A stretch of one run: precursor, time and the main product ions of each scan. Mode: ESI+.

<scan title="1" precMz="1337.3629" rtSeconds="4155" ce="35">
<mass_to_charge>421.671 421.870 443.752 496.793 496.976 526.362 552.309 581.257 765.860 789.279 850.023 850.241 1234.681 1235.393 1235.921</mass_to_charge>
<ab>40 41 46 58 46 70 45 45 70 100 44 56 67 44 48</ab>
</scan>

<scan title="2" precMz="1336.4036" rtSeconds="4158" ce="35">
<mass_to_charge>613.701 789.296 817.076 820.101 1003.642 1003.935 1106.977 1108.318 1237.082 1289.663</mass_to_charge>
<ab>31 100 31 34 36 38 28 47 47 65</ab>
</scan>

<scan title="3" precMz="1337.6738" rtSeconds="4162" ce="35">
<mass_to_charge>381.030 428.720 428.759 438.049 450.831 526.430 613.604 650.072 667.529 683.813 683.997 690.334 697.461 718.643 718.869 775.323 820.004 843.091 854.482 854.600 862.911 863.228 963.043 963.169 964.305 1004.497 1207.773 1208.611</mass_to_charge>
<ab>100 27 37 54 27 27 28 28 49 26 30 48 43 44 28 39 29 64 30 34 29 31 32 29 33 73 28 36</ab>
</scan>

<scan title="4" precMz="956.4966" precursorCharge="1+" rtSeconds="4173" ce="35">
<mass_to_charge>284.734 381.028 425.699 425.758 474.515 526.195 671.428 671.856 678.518 705.396 775.445 776.436 789.247 792.442 793.451 794.301 794.445 818.440 836.455 849.941 902.464</mass_to_charge>
<ab>1 2 1 1 1 2 10 1 1 12 1 9 2 2 10 1 100 4 2 2 3</ab>
</scan>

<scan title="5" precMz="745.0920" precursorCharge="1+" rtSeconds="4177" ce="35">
<mass_to_charge>223.138 226.847 262.965 264.797 280.075 288.098 381.029 401.254 402.751 471.450 474.829 476.929 520.994 536.111 552.498 570.285 581.224 581.582 581.660 617.467 617.573 643.032 643.748 649.336 665.255 703.850 703.985 736.957</mass_to_charge>
<ab>53 42 40 40 46 54 100 57 47 44 47 40 67 54 69 43 38 54 62 42 43 43 43 38 38 38 38 38</ab>
</scan>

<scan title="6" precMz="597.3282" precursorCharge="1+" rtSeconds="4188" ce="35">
<mass_to_charge>172.972 172.997 175.917 204.827 216.123 216.133 275.961 276.007 276.054 285.998 334.872 381.039 392.094 392.177 408.436 437.660 441.908 442.237 480.464 502.172 502.304 502.388 525.968 526.226 552.421 552.544 576.145 581.619</mass_to_charge>
<ab>26 30 26 26 27 22 26 29 23 22 37 74 29 28 32 26 26 25 100 31 44 25 27 90 23 65 23 83</ab>
</scan>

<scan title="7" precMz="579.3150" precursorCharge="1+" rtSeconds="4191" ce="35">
<mass_to_charge>146.105 260.974 301.733 305.335 311.150 315.699 321.170 339.180 349.165 356.395 356.428 367.176 377.199 385.281 395.207 416.698 435.275 441.901 451.270 487.056 487.272 505.280 525.282 543.298 555.830 555.953 561.308 561.487</mass_to_charge>
<ab>6 6 6 7 15 6 14 35 13 6 6 65 12 6 100 7 80 7 23 7 16 28 16 25 6 8 63 6</ab>
</scan>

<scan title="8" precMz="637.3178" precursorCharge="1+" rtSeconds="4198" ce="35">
<mass_to_charge>315.717 361.122 361.198 381.036 396.819 409.247 424.476 425.008 425.103 425.179 425.309 453.210 475.269 507.268 545.660 634.203</mass_to_charge>
<ab>2 1 1 4 1 1 1 1 1 100 1 54 2 4 2 1</ab>
</scan>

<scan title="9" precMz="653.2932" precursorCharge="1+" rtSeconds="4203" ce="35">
<mass_to_charge>206.082 233.841 233.937 271.060 272.064 288.280 337.960 338.420 356.390 381.040 388.875 388.985 412.130 423.124 433.737 441.154 450.181 469.133 469.186 486.784 486.940 487.009 502.367 519.120 520.119 521.117 560.251 613.785</mass_to_charge>
<ab>17 21 21 57 35 19 19 20 25 58 17 17 23 23 17 81 35 24 33 25 29 24 18 45 100 61 19 28</ab>
</scan>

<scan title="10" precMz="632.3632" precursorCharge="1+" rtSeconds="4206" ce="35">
<mass_to_charge>220.748 263.082 263.105 291.857 315.728 336.034 336.143 341.129 356.319 380.976 381.050 414.374 414.408 436.279 441.818 442.082 457.674 457.829 481.340 481.673 513.755 580.318 595.448 595.610 595.690 613.774</mass_to_charge>
<ab>22 21 34 26 66 27 21 24 30 23 100 22 22 97 29 22 34 25 24 36 29 66 30 32 22 27</ab>
</scan>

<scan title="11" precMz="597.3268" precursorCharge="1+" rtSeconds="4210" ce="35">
<mass_to_charge>200.999 201.028 228.790 258.068 258.115 258.131 371.674 392.797 392.961 393.033 408.498 408.924 409.301 413.113 418.324 418.366 441.914 497.373 552.612 576.337</mass_to_charge>
<ab>44 38 86 33 33 34 33 54 48 38 59 51 35 100 41 41 34 40 35 35</ab>
</scan>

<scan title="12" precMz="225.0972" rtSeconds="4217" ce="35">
<mass_to_charge>57.023 67.912 67.914 72.969 73.986 75.984 92.970 92.974 92.989 116.861 116.870 116.876 129.142 131.980 153.910 172.086 183.962 193.086 200.879 207.102 207.138 207.158 208.969 209.030 212.123 216.233 220.823 220.861</mass_to_charge>
<ab>21 25 23 27 23 21 21 26 23 20 32 25 26 23 28 21 89 59 25 48 79 31 28 100 27 27 25 27</ab>
</scan>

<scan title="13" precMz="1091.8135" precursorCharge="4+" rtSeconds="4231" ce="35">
<mass_to_charge>315.733 334.893 356.498 381.057 460.444 480.033 562.517 626.512 754.055 936.281 1046.343 1132.594 1133.146 1381.254 1400.029 1715.734 1716.994 1840.217 1842.183 1843.379 1844.081 1850.224 1872.326 1876.757 1983.856 1988.410 1991.106 1992.177</mass_to_charge>
<ab>60 29 27 91 62 28 50 33 47 29 33 29 28 81 32 34 28 29 29 29 31 29 37 39 29 100 31 94</ab>
</scan>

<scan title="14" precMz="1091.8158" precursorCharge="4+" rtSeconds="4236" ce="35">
<mass_to_charge>298.671 343.411 378.331 381.060 422.923 456.027 480.435 485.606 576.215 576.422 677.012 1007.984 1104.353 1113.083 1113.424 1187.644 1344.101 1381.243 1678.221 1680.114 1680.619 1682.184 1830.377 1832.580 1984.787 1988.094 1992.030 1993.548</mass_to_charge>
<ab>41 22 23 100 32 27 41 25 25 27 34 26 26 30 29 23 26 100 23 37 35 60 27 23 22 31 35 23</ab>
</scan>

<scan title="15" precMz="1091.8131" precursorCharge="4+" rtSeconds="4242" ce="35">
<mass_to_charge>394.644 423.237 436.412 480.229 523.050 736.403 736.888 789.286 849.995 958.277 959.589 959.669 960.006 1144.039 1227.760 1381.232 1682.175 1690.041 1692.720 1694.674 1797.752 1841.554 1842.594 1983.708 1985.067 1987.963 1988.995 1990.023</mass_to_charge>
<ab>50 23 22 28 26 25 23 100 77 24 24 24 23 24 66 93 65 50 31 25 22 71 27 21 27 63 21 24</ab>
</scan>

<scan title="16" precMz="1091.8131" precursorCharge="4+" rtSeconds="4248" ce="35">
<mass_to_charge>315.734 342.053 356.456 361.306 389.225 451.422 535.050 552.243 570.824 571.152 581.676 613.505 613.715 850.018 852.518 914.246 1103.583 1381.257 1393.235 1442.457 1690.094 1700.823 1767.850 1812.238 1812.962 1988.381 1992.021 1994.029</mass_to_charge>
<ab>71 30 35 27 25 25 25 27 32 26 26 24 35 37 24 27 29 100 35 38 65 25 43 24 26 87 45 35</ab>
</scan>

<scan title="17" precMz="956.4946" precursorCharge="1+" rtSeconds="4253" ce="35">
<mass_to_charge>257.290 316.747 323.932 381.038 382.071 395.488 405.408 410.108 526.170 602.305 612.853 618.345 618.536 649.679 671.427 705.396 776.441 789.279 792.979 793.453 794.445 796.117 809.593 853.028 853.405 854.512 873.238 873.434</mass_to_charge>
<ab>2 2 2 5 2 2 2 2 4 4 2 2 2 2 7 10 5 4 2 4 100 2 2 2 2 2 2 2</ab>
</scan>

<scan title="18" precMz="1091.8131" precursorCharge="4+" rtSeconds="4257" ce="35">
<mass_to_charge>315.709 315.730 334.835 375.422 381.027 381.055 412.296 480.706 505.760 526.000 530.486 581.563 593.933 649.534 752.357 764.504 764.728 850.011 1004.529 1004.823 1227.766 1487.863 1841.536 1877.511 1939.286 1939.780 1997.192 1998.407</mass_to_charge>
<ab>46 29 21 25 68 31 23 27 22 22 21 37 26 26 27 21 23 24 78 25 52 20 100 37 28 23 36 34</ab>
</scan>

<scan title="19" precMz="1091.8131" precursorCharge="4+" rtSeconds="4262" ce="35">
<mass_to_charge>315.732 351.857 351.907 381.029 381.056 480.477 526.553 540.971 581.564 593.336 593.517 614.132 736.119 785.575 791.951 792.172 850.023 1004.527 1009.381 1009.935 1104.119 1381.250 1401.846 1408.262 1516.458 1715.125 1841.586 1988.412</mass_to_charge>
<ab>49 21 18 39 41 20 19 20 60 23 31 21 21 22 22 19 56 35 19 19 21 100 27 21 36 28 83 47</ab>
</scan>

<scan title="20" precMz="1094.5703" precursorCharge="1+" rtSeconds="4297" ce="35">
<mass_to_charge>346.963 356.347 381.041 385.992 386.103 386.130 404.831 417.152 417.257 417.339 442.003 455.925 480.315 480.473 526.216 527.826 527.946 551.157 551.765 613.812 620.961 690.092 696.542 696.804 724.982 725.326 818.007 849.958</mass_to_charge>
<ab>17 23 55 20 22 26 20 18 21 20 36 27 24 48 100 20 19 19 17 20 25 27 29 20 22 18 19 44</ab>
</scan>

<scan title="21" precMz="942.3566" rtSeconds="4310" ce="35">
<mass_to_charge>259.208 286.754 287.144 302.669 343.135 343.186 356.337 357.804 360.078 381.040 520.237 526.035 547.902 548.134 581.935 582.010 603.491 613.176 690.743 789.285 842.756 843.225</mass_to_charge>
<ab>32 20 21 32 23 20 20 35 29 100 22 22 32 39 33 22 24 24 20 79 30 26</ab>
</scan>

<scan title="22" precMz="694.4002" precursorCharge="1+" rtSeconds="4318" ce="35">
<mass_to_charge>213.976 218.163 230.221 244.047 315.714 315.730 362.349 381.052 384.427 409.227 434.077 441.890 450.839 450.906 480.323 526.070 547.054 547.444 552.454 581.193 592.748 596.877 629.840 667.219 667.492 667.692 687.356 690.551</mass_to_charge>
<ab>30 31 49 35 25 87 33 100 21 38 26 22 21 31 24 30 25 22 34 33 43 33 51 28 27 23 21 29</ab>
</scan>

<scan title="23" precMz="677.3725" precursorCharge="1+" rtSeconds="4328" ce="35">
<mass_to_charge>234.183 253.731 270.745 296.717 315.708 329.117 329.225 334.859 346.896 347.012 354.666 381.023 381.050 420.004 442.018 454.963 455.041 606.881 620.340 620.441</mass_to_charge>
<ab>26 29 29 26 81 26 44 62 30 27 46 78 70 63 100 34 31 61 41 29</ab>
</scan>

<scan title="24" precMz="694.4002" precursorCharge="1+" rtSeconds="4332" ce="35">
<mass_to_charge>227.264 269.306 304.998 348.702 348.843 353.269 358.437 379.095 379.972 379.994 381.039 391.211 392.743 413.432 443.809 449.015 449.056 477.188 497.051 497.311 504.312 515.245 515.323 518.010 581.276 659.365 677.377 677.577</mass_to_charge>
<ab>7 6 6 7 6 35 6 7 6 6 13 6 8 8 6 5 6 11 6 100 5 8 32 6 11 73 41 5</ab>
</scan>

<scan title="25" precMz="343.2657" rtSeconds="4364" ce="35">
<mass_to_charge>82.088 148.091 148.101 163.844 163.873 168.079 199.119 202.998 211.810 230.220 245.909 307.243 314.341 319.014 322.856 324.201 324.243 324.286 324.328 324.858 324.992 325.010 325.055 325.094 325.256 329.720 334.849 334.930</mass_to_charge>
<ab>2 2 3 3 2 2 2 2 2 4 3 6 13 3 2 3 26 2 4 3 2 2 2 2 100 3 4 3</ab>
</scan>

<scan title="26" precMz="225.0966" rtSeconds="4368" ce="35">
<mass_to_charge>64.911 70.882 75.033 75.035 78.935 80.941 93.126 93.130 93.132 115.857 122.889 127.138 144.010 144.118 148.960 148.970 149.913 149.930 155.142 163.879 163.888 179.097 179.111 183.962 191.896 207.138 207.153 209.029</mass_to_charge>
<ab>28 30 28 36 50 45 39 34 32 28 31 27 35 28 30 35 28 30 39 36 34 29 29 100 28 84 28 67</ab>
</scan>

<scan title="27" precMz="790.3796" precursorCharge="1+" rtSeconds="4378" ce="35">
<mass_to_charge>217.033 217.104 245.820 277.798 334.707 334.736 339.193 350.740 381.046 389.180 480.275 525.908 526.029 526.304 579.604 581.719 592.195 614.005 629.548 643.876 644.159 657.554 657.794 697.473 707.927 708.054 709.212 709.780</mass_to_charge>
<ab>28 31 40 36 27 31 37 44 100 38 37 50 29 43 42 32 30 31 41 31 60 43 32 34 41 32 34 33</ab>
</scan>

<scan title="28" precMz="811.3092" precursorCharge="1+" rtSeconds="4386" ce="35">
<mass_to_charge>266.123 319.791 359.708 359.788 364.435 367.336 367.393 372.213 381.055 438.784 444.131 444.257 472.695 472.878 488.968 506.956 526.198 542.501 565.999 571.475 572.231 572.669 572.754 649.431 690.861 728.975 760.490 792.029</mass_to_charge>
<ab>33 37 35 39 32 46 52 58 100 43 31 43 37 34 41 32 100 55 41 47 36 30 35 39 37 34 68 37</ab>
</scan>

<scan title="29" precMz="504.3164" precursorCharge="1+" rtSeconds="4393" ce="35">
<mass_to_charge>172.856 274.026 274.075 315.677 315.714 363.989 373.739 409.031 416.052 444.532 460.089 472.920 473.009 480.374 499.398</mass_to_charge>
<ab>23 24 34 26 100 36 37 28 24 24 34 25 31 25 38</ab>
</scan>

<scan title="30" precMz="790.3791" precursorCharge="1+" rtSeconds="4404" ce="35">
<mass_to_charge>218.851 240.730 251.145 270.839 279.008 317.664 328.342 341.143 341.165 356.689 359.282 366.949 381.031 381.059 406.292 409.288 441.991 480.432 541.766 573.090 581.894 603.612 641.973 664.104 664.200 690.019 690.639 731.344</mass_to_charge>
<ab>20 17 22 23 21 17 23 21 23 18 17 19 40 42 20 22 20 38 18 17 19 26 21 20 17 25 100 20</ab>
</scan>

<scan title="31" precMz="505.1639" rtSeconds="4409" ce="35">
<mass_to_charge>131.033 132.096 150.815 150.825 168.142 171.172 192.081 194.765 194.773 194.786 210.761 210.982 211.023 221.009 223.141 293.266 293.277 315.722 392.088 392.132 424.819 425.010 425.082 472.110 472.317</mass_to_charge>
<ab>57 48 40 39 40 44 67 51 42 38 100 39 58 99 54 60 46 99 42 41 40 95 42 44 49</ab>
</scan>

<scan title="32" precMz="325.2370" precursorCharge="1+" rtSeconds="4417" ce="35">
<mass_to_charge>205.195 212.082 215.179 225.167 233.190 235.206 247.242 251.201 268.144 269.148 307.227 307.245</mass_to_charge>
<ab>3 2 18 2 49 1 4 6 100 25 11 5</ab>
</scan>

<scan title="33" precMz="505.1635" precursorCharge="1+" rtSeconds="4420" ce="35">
<mass_to_charge>128.071 184.929 184.961 253.086 273.731 273.759 275.828 275.904 281.319 295.148 295.210 295.265 315.673 315.727 320.941 368.890 381.048 394.661</mass_to_charge>
<ab>2 2 2 100 2 2 2 2 4 3 3 3 2 8 5 2 5 4</ab>
</scan>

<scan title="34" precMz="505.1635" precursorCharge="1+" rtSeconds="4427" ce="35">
<mass_to_charge>147.162 156.963 165.183 165.190 174.958 189.134 225.238 228.925 228.967 229.010 237.286 263.762 263.809 273.276 291.941 296.219 326.928 326.958 381.032 381.058 382.835 382.947 424.132 424.242 441.946 462.207 471.422 480.428</mass_to_charge>
<ab>44 39 36 50 35 64 40 71 46 38 38 52 38 85 51 56 41 61 84 96 56 49 42 36 51 38 45 100</ab>
</scan>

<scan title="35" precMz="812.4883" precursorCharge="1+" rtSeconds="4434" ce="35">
<mass_to_charge>263.180 263.203 271.715 288.178 296.235 298.836 298.879 323.915 381.047 401.485 464.267 505.713 505.792 515.169 574.701 581.019 581.217 581.726 613.742 623.025 631.544 652.153 690.637 713.657 785.714 785.934 786.226 786.483</mass_to_charge>
<ab>26 21 21 25 22 24 25 25 100 30 28 25 37 20 25 20 21 22 23 25 26 42 65 27 22 21 29 20</ab>
</scan>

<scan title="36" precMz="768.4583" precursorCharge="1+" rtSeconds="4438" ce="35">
<mass_to_charge>220.743 235.100 238.092 244.013 249.874 251.113 251.146 263.113 276.260 278.080 279.126 289.098 289.183 302.797 315.724 381.046 382.132 423.821 480.327 489.041 514.245 514.332 525.919 651.557 722.214 733.411 744.371 755.820</mass_to_charge>
<ab>18 60 21 16 19 100 19 76 18 17 33 21 18 21 41 66 19 18 17 20 21 24 18 18 23 32 18 17</ab>
</scan>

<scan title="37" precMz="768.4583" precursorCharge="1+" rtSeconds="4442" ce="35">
<mass_to_charge>230.211 235.100 251.113 263.112 267.148 279.126 292.255 302.888 319.142 323.155 334.824 334.873 359.052 381.036 381.062 425.020 431.833 442.028 455.106 455.235 455.289 480.318 480.426 569.511 592.110 613.801 650.051 690.609</mass_to_charge>
<ab>21 77 100 71 17 36 15 16 17 18 17 22 16 25 31 25 18 30 16 27 27 15 37 20 20 16 29 38</ab>
</scan>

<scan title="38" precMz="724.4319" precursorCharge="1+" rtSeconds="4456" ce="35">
<mass_to_charge>194.070 219.086 219.109 221.012 221.023 222.041 234.765 235.100 235.117 251.073 251.113 251.148 260.029 263.112 263.145 279.126 381.063 382.190 409.238 415.312 466.152 480.184 480.486 480.525 526.242 690.660 699.160 699.569</mass_to_charge>
<ab>12 35 12 13 12 22 13 47 13 14 100 16 12 52 13 40 30 25 12 27 14 14 35 12 41 77 15 14</ab>
</scan>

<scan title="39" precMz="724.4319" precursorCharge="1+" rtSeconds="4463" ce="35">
<mass_to_charge>207.087 219.087 220.987 221.016 235.100 235.123 235.154 251.113 263.113 279.126 279.180 295.141 307.140 323.151 347.153 367.179 381.060 411.204 411.260 413.204 442.172 480.211 526.167 536.408 541.183 549.727 613.680 690.661</mass_to_charge>
<ab>17 30 7 11 57 10 23 100 66 37 12 24 16 16 7 39 29 34 10 13 6 7 6 7 7 7 7 20</ab>
</scan>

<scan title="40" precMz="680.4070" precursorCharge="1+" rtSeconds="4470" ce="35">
<mass_to_charge>199.115 213.827 240.978 278.714 278.750 278.854 302.214 315.724 323.246 323.342 334.850 334.885 381.034 387.409 394.096 409.092 441.895 442.014 502.169 520.897 521.254 552.105 552.536 581.295 581.444 665.494 667.080 678.905</mass_to_charge>
<ab>76 45 45 41 49 48 45 100 65 42 48 44 88 38 49 40 49 99 38 42 40 47 87 46 59 44 49 85</ab>
</scan>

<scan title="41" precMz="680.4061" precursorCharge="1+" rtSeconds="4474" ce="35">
<mass_to_charge>207.087 219.087 235.100 235.154 251.113 252.112 263.114 265.164 279.126 279.182 295.140 301.072 307.140 323.153 339.167 351.166 367.179 367.234 368.181 383.192 395.193 411.205 455.285 549.124 573.333 645.372 646.377 647.376</mass_to_charge>
<ab>40 41 71 11 100 7 73 7 40 6 26 9 17 29 10 14 50 8 10 11 10 17 14 8 10 19 13 9</ab>
</scan>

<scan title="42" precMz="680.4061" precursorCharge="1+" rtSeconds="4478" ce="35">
<mass_to_charge>198.777 212.057 212.075 221.003 229.092 229.118 229.149 237.062 237.124 310.795 381.047 398.969 401.805 409.126 409.325 424.903 424.998 425.318 425.970 480.249 482.079 487.095 525.886 552.419 552.602 562.241 591.887 613.440</mass_to_charge>
<ab>51 77 72 89 55 48 54 44 47 48 100 45 45 80 56 45 65 46 85 45 50 71 59 60 45 49 65 63</ab>
</scan>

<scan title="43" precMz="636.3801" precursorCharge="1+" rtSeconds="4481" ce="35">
<mass_to_charge>239.812 239.842 283.170 305.230 381.052 393.988 404.157 404.237 441.836 441.897 513.794 532.692 613.948 634.017 634.079 634.177 634.852</mass_to_charge>
<ab>38 27 24 32 100 42 29 27 27 27 25 61 36 28 30 27 30</ab>
</scan>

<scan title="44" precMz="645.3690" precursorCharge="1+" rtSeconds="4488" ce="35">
<mass_to_charge>179.103 205.234 251.268 251.290 284.709 284.836 300.799 315.742 355.131 356.348 381.064 398.170 398.207 434.403 434.464 441.928 458.026 460.449 511.709 511.842 541.385 541.845 552.475 552.642 577.405 581.195 581.538</mass_to_charge>
<ab>38 35 58 27 42 44 31 62 34 39 100 42 29 33 33 43 30 67 33 43 29 36 32 49 40 31 33</ab>
</scan>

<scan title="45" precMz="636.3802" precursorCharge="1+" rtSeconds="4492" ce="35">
<mass_to_charge>191.074 207.087 219.087 235.100 251.113 252.113 252.117 253.110 263.113 264.116 279.126 295.139 307.140 323.153 324.155 339.166 351.166 365.198 367.179 368.181 395.191 411.205 411.260 413.204 529.305 601.346 602.349 603.347</mass_to_charge>
<ab>40 39 40 63 100 6 6 7 61 6 34 22 17 48 7 14 17 6 49 10 10 9 10 8 8 22 9 8</ab>
</scan>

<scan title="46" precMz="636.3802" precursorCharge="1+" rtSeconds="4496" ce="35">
<mass_to_charge>235.101 253.057 253.110 279.975 321.387 381.075 409.301 425.006 425.041 449.821 480.029 480.153 480.330 480.403 480.485 526.511 541.535 546.564 546.746 552.556 581.219 581.415 581.632 581.938 603.353</mass_to_charge>
<ab>57 19 72 18 16 60 23 17 16 17 18 20 23 23 63 23 17 18 33 51 16 17 100 24 53</ab>
</scan>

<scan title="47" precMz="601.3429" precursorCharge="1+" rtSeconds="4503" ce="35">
<mass_to_charge>176.890 176.923 279.328 279.758 279.850 293.113 293.206 315.723 381.045 393.023 393.304 409.271 412.976 413.094 441.788 451.854 451.983 525.849 560.740 577.894 577.968 595.958 596.138</mass_to_charge>
<ab>18 20 16 32 19 18 21 77 90 19 20 100 18 18 18 18 23 30 19 18 23 17 24</ab>
</scan>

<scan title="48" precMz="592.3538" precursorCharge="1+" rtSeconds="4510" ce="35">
<mass_to_charge>156.972 228.834 254.835 315.699 315.728 374.674 374.747 374.881 381.049 402.386 434.870 440.789 444.024 444.112 502.094 578.766 578.803 581.398 587.129</mass_to_charge>
<ab>18 25 17 16 35 29 22 16 100 23 20 22 26 21 19 20 22 22 19</ab>
</scan>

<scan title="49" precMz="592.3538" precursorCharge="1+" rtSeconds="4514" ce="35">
<mass_to_charge>191.073 191.128 207.087 219.087 235.100 236.104 237.097 251.113 263.113 279.126 295.139 307.140 321.174 323.152 324.155 339.166 351.166 352.168 365.199 367.179 367.232 368.181 395.192 413.202 485.278 557.318 558.320 559.321</mass_to_charge>
<ab>54 10 47 41 93 8 10 100 62 34 49 21 7 81 16 10 28 8 9 35 15 8 14 13 15 48 20 12</ab>
</scan>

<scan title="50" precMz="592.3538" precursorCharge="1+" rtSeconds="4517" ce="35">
<mass_to_charge>228.854 275.906 283.892 315.733 330.203 330.241 347.357 361.724 393.434 393.458 394.663 409.283 410.792 437.426 437.470 441.370 441.483 458.368 458.470 460.436 525.976 526.158 559.318 559.418 567.599 581.983 582.100 582.186</mass_to_charge>
<ab>23 23 18 65 31 21 18 20 18 20 44 100 18 16 21 18 18 27 17 22 20 19 65 21 18 19 18 21</ab>
</scan>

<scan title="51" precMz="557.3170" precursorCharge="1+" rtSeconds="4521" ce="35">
<mass_to_charge>182.227 189.235 229.915 229.939 248.291 248.309 315.738 315.755 380.954 381.062 407.238 454.006</mass_to_charge>
<ab>29 23 32 28 42 33 84 24 28 100 47 25</ab>
</scan>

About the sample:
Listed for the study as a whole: Petroselinum crispum, blank sample
Instrument: LTQ-FT (Thermo Fisher Scientific)
Run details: cultivar: Paramount; treatment: greenhouse grown, 34S labeled; tissue: shoot; organism: Petroselinum crispum
Study: LC-MS analysis of parsley
Accession: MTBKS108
